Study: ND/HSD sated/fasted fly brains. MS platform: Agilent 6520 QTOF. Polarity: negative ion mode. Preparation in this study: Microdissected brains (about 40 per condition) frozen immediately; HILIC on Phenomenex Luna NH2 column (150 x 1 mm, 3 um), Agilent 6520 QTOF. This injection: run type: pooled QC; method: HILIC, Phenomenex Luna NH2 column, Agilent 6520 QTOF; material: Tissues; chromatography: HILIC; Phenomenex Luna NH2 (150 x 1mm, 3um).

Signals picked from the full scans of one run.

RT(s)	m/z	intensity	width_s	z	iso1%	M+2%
129	279.124	1.0e3	8	-	-	-
129	352.244	9.9e2	39	-	-	-
129	704.462	9.2e2	21	1	62	71
129	352.322	8.7e2	18	-	-	-
129	580.531	7.6e2	22	-	-	-
129	364.354	7.6e2	25	-	-	-
129	669.449	7.1e2	13	-	-	-
129	169.087	6.8e2	6	-	-	-
130	756.561	2.0e3	36	-	-	-
130	671.465	1.9e3	38	1	47	-
130	379.220	1.7e3	28	-	-	-
130	402.313	1.7e3	22	-	-	-
130	585.511	1.5e3	18	1	47	43
130	389.269	1.3e3	19	-	-	-
130	702.535	1.2e3	10	-	-	-
130	285.108	1.1e3	19	-	-	-
130	696.454	9.8e2	5	-	-	-
130	373.275	9.6e2	10	-	-	-
130	631.555	9.4e2	11	-	-	-
130	256.238	9.0e2	19	-	-	-
130	364.358	7.7e2	21	-	-	-
130	415.237	7.4e2	13	-	-	-
130	226.143	6.7e2	7	-	-	-
131	405.172	2.0e3	35	1	30	-
131	302.283	1.6e3	28	-	-	-
131	723.493	1.4e3	38	-	-	-
131	284.275	1.2e3	17	-	-	-
131	328.252	1.1e3	17	-	-	-
131	546.456	1.1e3	23	-	-	-
131	784.582	1.0e3	21	-	-	-
131	321.217	9.4e2	41	-	-	-
131	856.568	9.1e2	29	-	-	-
131	675.488	8.9e2	13	-	-	-
131	349.228	8.8e2	6	-	-	-
131	334.307	8.4e2	25	-	-	-
131	459.323	7.1e2	16	-	-	-
131	808.570	6.6e2	17	-	-	-
132	330.222	2.4e3	28	-	-	-
132	338.330	1.6e3	26	-	-	-
132	334.234	1.1e3	34	-	-	-
132	654.584	1.0e3	13	-	-	-
132	712.309	1.0e3	25	-	-	-
132	880.565	7.5e2	7	-	-	-
132	201.124	7.4e2	36	-	-	-
132	225.183	7.2e2	7	-	-	-
132	375.290	7.0e2	16	-	-	-
132	443.243	7.0e2	8	-	-	-
133	265.110	2.0e3	17	-	-	-
133	738.507	1.6e3	8	-	-	-
133	362.212	1.3e3	29	-	-	-
133	219.174	1.3e3	29	-	-	-
133	433.211	9.9e2	10	-	-	-
133	449.177	9.9e2	28	-	-	-
133	115.039	8.3e2	42	-	-	-
133	187.116	7.9e2	18	-	-	-
133	158.125	6.6e2	12	-	-	-
134	364.226	1.6e3	12	-	-	-
134	316.247	1.3e3	15	-	-	-
134	342.252	1.1e3	14	-	-	-
134	210.917	6.7e2	21	-	-	-
135	170.117	1.3e3	34	-	-	-
135	395.217	1.3e3	22	-	-	-
135	355.167	9.9e2	20	-	-	-
135	285.104	9.2e2	8	-	-	-
135	331.222	7.9e2	10	-	-	-
135	576.499	7.8e2	8	-	-	-
135	386.177	7.4e2	8	-	-	-
135	360.201	6.7e2	7	-	-	-
136	284.278	1.0e3	12	-	-	-
136	388.277	9.7e2	11	-	-	-
137	350.239	1.9e3	20	-	-	-
137	176.066	1.9e3	13	-	-	-
137	311.238	9.6e2	18	-	-	-
137	333.231	9.5e2	19	-	-	-
138	370.257	1.6e3	10	-	-	-
138	373.275	7.7e2	6	-	-	-
139	413.291	2.1e3	7	1	21	-
139	310.304	1.2e3	14	-	-	-
140	143.072	6.7e2	13	-	-	-
141	311.300	6.8e2	9	-	-	-
143	605.997	7.9e2	25	-	-	-
143	388.813	7.0e2	12	-	-	-
144	201.125	8.8e2	5	-	-	-
144	333.236	8.3e2	7	-	-	-
144	365.234	7.8e2	10	-	-	-
145	793.537	1.5e3	9	-	-	-
145	355.171	1.3e3	14	-	-	-
145	366.231	1.2e3	15	-	-	-
145	375.209	1.2e3	29	1	40	-
145	363.222	9.8e2	10	-	-	-
145	367.349	8.1e2	13	-	-	-
145	237.098	7.5e2	11	-	-	-
145	407.200	6.7e2	11	-	-	-
146	178.087	2.4e3	16	-	-	-
146	123.012	1.8e3	25	-	-	-
146	364.223	1.6e3	19	-	-	-
146	120.039	1.3e3	32	-	-	-
146	1042.040	1.2e3	44	-	-	-
146	378.217	1.2e3	12	-	-	-
146	342.256	1.1e3	9	-	-	-
146	447.134	1.0e3	12	-	-	-
146	409.209	9.9e2	25	-	-	-
146	411.232	7.7e2	8	-	-	-
146	538.518	7.2e2	7	-	-	-
146	196.131	7.2e2	6	-	-	-
146	215.139	7.0e2	9	-	-	-
147	326.234	1.5e3	11	-	-	-
147	380.218	1.2e3	15	1	39	72
147	316.243	1.0e3	10	-	-	-
147	337.211	9.5e2	20	-	-	-
147	177.039	8.9e2	10	-	-	-
147	433.204	8.6e2	12	-	-	-
147	365.226	7.0e2	8	-	-	-
147	352.321	6.8e2	14	-	-	-
147	209.066	6.7e2	9	-	-	-
148	391.198	2.0e3	6	-	-	-
148	173.957	1.6e3	14	-	-	-
148	261.060	1.5e3	16	-	-	-
148	338.333	8.1e2	9	-	-	-
148	702.539	7.5e2	6	-	-	-
148	793.999	7.2e2	6	-	-	-
149	168.962	1.1e3	15	-	-	-
149	659.506	1.1e3	10	-	-	-
149	208.068	9.1e2	9	-	-	-
149	1017.982	8.5e2	16	-	-	-
149	285.045	8.0e2	13	-	-	-
150	968.998	1.8e3	18	-	-	-
150	232.925	1.4e3	9	-	-	-
150	1031.977	1.4e3	19	1	42	-
150	998.014	1.4e3	17	-	-	-
150	200.133	1.0e3	16	-	-	-
150	256.238	8.5e2	21	-	-	-
151	328.249	2.1e3	13	1	23	-
151	840.561	7.4e2	8	-	-	-
152	211.134	1.6e3	10	-	-	-
152	715.512	1.6e3	11	-	-	-
152	156.945	1.0e3	11	-	-	-
152	292.889	8.8e2	10	-	-	-
152	756.582	7.3e2	7	-	-	-
153	143.107	1.9e3	23	-	-	-
153	115.076	1.6e3	22	-	-	-
153	116.926	8.0e2	11	-	-	-
153	545.455	7.8e2	13	-	-	-
153	336.897	7.4e2	13	-	-	-
153	129.092	6.7e2	22	-	-	-
153	731.569	6.6e2	8	-	-	-
154	727.992	2.2e3	18	1	20	-
154	482.327	2.1e3	6	-	-	-
154	1010.025	1.3e3	17	-	-	-
154	155.946	1.2e3	15	-	-	-
154	867.001	1.1e3	11	-	-	-
154	855.978	9.1e2	20	-	-	-
154	256.235	8.9e2	10	-	-	-
154	230.093	7.8e2	6	-	-	-
155	369.242	2.1e3	8	-	-	-
155	940.000	1.3e3	14	-	-	-
155	370.254	1.1e3	11	-	-	-
155	807.992	1.0e3	10	-	-	-
155	962.998	1.0e3	19	-	-	-
155	827.987	9.8e2	22	-	-	-
155	706.991	8.7e2	24	-	-	-
155	866.004	8.5e2	16	-	-	-
155	112.985	8.3e2	25	-	-	-
155	994.029	7.7e2	18	-	-	-
155	880.573	6.6e2	7	-	-	-
156	482.324	2.2e3	8	-	-	-
156	723.490	1.4e3	8	-	-	-
156	212.075	1.4e3	28	-	-	-
156	725.512	1.3e3	6	-	-	-
156	852.543	1.1e3	9	1	56	61
156	236.175	9.1e2	9	-	-	-
156	784.582	8.8e2	5	-	-	-
156	1036.045	7.7e2	14	-	-	-
156	878.549	6.8e2	10	-	-	-
157	830.587	1.7e3	4	-	-	-
157	804.571	1.7e3	5	1	49	65
157	671.462	1.7e3	7	1	58	-
157	802.562	1.5e3	5	1	56	-
157	812.545	1.4e3	9	1	66	-
157	758.568	1.2e3	9	1	65	34
157	828.574	1.1e3	6	-	-	-
157	724.508	8.5e2	10	-	-	-
157	695.465	8.3e2	5	-	-	-
157	388.275	7.6e2	7	-	-	-
157	669.448	6.7e2	11	-	-	-
158	764.528	2.1e3	7	1	44	-
158	838.560	1.4e3	6	1	57	-
158	762.525	1.2e3	5	1	48	-
158	217.100	1.1e3	11	-	-	-
158	768.542	9.5e2	5	-	-	-
158	136.018	7.5e2	10	-	-	-
159	401.300	1.4e3	6	-	-	-
159	341.278	1.2e3	4	-	-	-
159	217.097	8.8e2	7	-	-	-
159	283.118	8.7e2	11	-	-	-
159	429.334	7.9e2	6	-	-	-
160	515.310	9.1e2	6	-	-	-
160	460.255	7.3e2	4	-	-	-
160	731.566	7.3e2	4	-	-	-
161	409.234	2.3e3	7	-	-	-
